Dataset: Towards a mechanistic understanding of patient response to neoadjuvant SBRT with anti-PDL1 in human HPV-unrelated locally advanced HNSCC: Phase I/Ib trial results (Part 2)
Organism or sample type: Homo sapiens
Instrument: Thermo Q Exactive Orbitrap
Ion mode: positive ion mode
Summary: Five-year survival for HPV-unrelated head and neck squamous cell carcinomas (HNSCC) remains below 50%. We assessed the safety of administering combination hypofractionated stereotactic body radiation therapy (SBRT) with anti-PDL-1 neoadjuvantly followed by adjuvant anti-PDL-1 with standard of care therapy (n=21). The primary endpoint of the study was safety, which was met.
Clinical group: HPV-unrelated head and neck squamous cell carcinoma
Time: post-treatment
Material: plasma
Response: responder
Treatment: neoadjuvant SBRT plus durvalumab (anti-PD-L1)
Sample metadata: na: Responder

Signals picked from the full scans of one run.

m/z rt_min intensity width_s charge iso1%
81.045 3.55 8.9e4 6 - -
105.953 3.55 7.5e4 5 - -
140.082 3.55 6.1e4 3 1 9
100.063 3.55 2.8e4 4 - -
179.093 3.55 2.4e4 4 - -
71.060 3.55 1.3e4 7 - -
521.343 3.55 9.7e3 10 - -
768.590 3.55 9.3e3 3 - -
152.082 3.55 8.3e3 3 - -
72.044 3.55 6.7e3 3 - -
305.303 3.55 4.9e3 5 - -
135.079 3.55 4.3e3 6 - -
136.062 3.55 3.8e3 9 - -
141.066 3.55 3.3e3 5 - -
282.279 3.55 3.2e3 27 - -
147.066 3.55 3.1e3 4 - -
155.118 3.55 2.8e3 4 - -
184.112 3.55 2.5e3 25 - -
443.334 3.55 2.3e3 6 - -
797.529 3.55 2.2e3 3 - -
111.055 3.55 2.1e3 7 - -
112.021 3.55 2.0e3 2 - -
369.428 3.55 1.8e3 3 - -
94.052 3.55 3.6e3 7 - -
112.112 3.55 1.5e3 9 - -
70.048 3.57 2.2e3 10 - -
85.067 3.57 1.6e3 6 - -
112.021 3.58 1.8e3 3 - -
182.018 3.59 2.1e3 6 - -
111.522 3.60 3.9e3 5 - -
133.530 3.60 2.6e3 16 - -
176.953 3.60 2.6e3 8 - -
213.142 3.60 1.8e3 7 - -
884.606 3.61 6.6e3 5 - -
863.627 3.61 5.2e3 6 - -
102.068 3.61 4.0e3 5 - -
152.047 3.61 2.9e3 7 - -
240.232 3.61 2.8e3 16 - -
109.022 3.61 2.1e3 6 - -
195.157 3.61 1.7e3 8 - -
120.025 3.61 3.1e3 7 - -
862.625 3.63 9.8e3 5 - -
138.103 3.63 3.8e3 10 - -
885.608 3.63 3.7e3 5 - -
814.624 3.63 2.6e3 2 - -
182.022 3.63 2.5e3 5 - -
133.063 3.63 2.3e3 10 - -
174.090 3.63 2.3e3 4 - -
140.991 3.63 2.1e3 10 - -
730.537 3.63 2.1e3 3 - -
838.631 3.63 1.8e3 4 - -
797.623 3.63 1.7e3 5 - -
81.045 3.64 1.3e5 3 - -
113.071 3.64 9.4e4 3 1 7
140.082 3.64 8.4e4 3 1 5
99.055 3.64 5.5e4 2 - -
163.098 3.64 4.7e4 2 - -
100.063 3.64 4.2e4 3 - -
95.060 3.64 3.8e4 3 - -
536.165 3.64 3.5e4 6 1 47
179.093 3.64 3.1e4 3 1 7
98.071 3.64 3.1e4 2 - -
171.100 3.64 2.8e4 52 - -
122.071 3.64 2.7e4 3 - -
181.014 3.64 2.3e4 75 - -
138.066 3.64 2.2e4 3 - -
136.087 3.64 1.9e4 4 - -
124.051 3.64 1.9e4 3 - -
84.044 3.64 1.7e4 3 - -
71.060 3.64 1.6e4 2 - -
110.071 3.64 1.5e4 2 - -
161.082 3.64 1.5e4 4 - -
125.071 3.64 1.4e4 39 - -
152.082 3.64 1.4e4 2 - -
281.164 3.64 1.3e4 41 1 26
108.056 3.64 1.2e4 3 - -
120.056 3.64 1.1e4 3 - -
68.050 3.64 9.6e3 3 - -
149.082 3.64 8.7e3 4 - -
174.957 3.64 7.7e3 7 - -
217.979 3.64 7.5e3 9 - -
137.082 3.64 7.5e3 3 - -
165.077 3.64 7.0e3 3 - -
96.056 3.64 7.0e3 3 - -
154.097 3.64 6.8e3 3 - -
175.098 3.64 6.6e3 3 - -
148.087 3.64 6.5e3 3 - -
200.093 3.64 6.2e3 3 - -
150.066 3.64 6.1e3 4 - -
109.076 3.64 6.0e3 5 - -
134.071 3.64 6.0e3 3 - -
160.074 3.64 5.9e3 3 - -
76.039 3.64 5.9e3 3 - -
135.079 3.64 5.8e3 4 - -
100.039 3.64 5.5e3 4 - -
132.035 3.64 5.1e3 6 - -
213.983 3.64 5.0e3 9 - -
218.104 3.64 4.8e3 4 - -
167.093 3.64 4.8e3 4 - -
177.077 3.64 4.7e3 2 - -
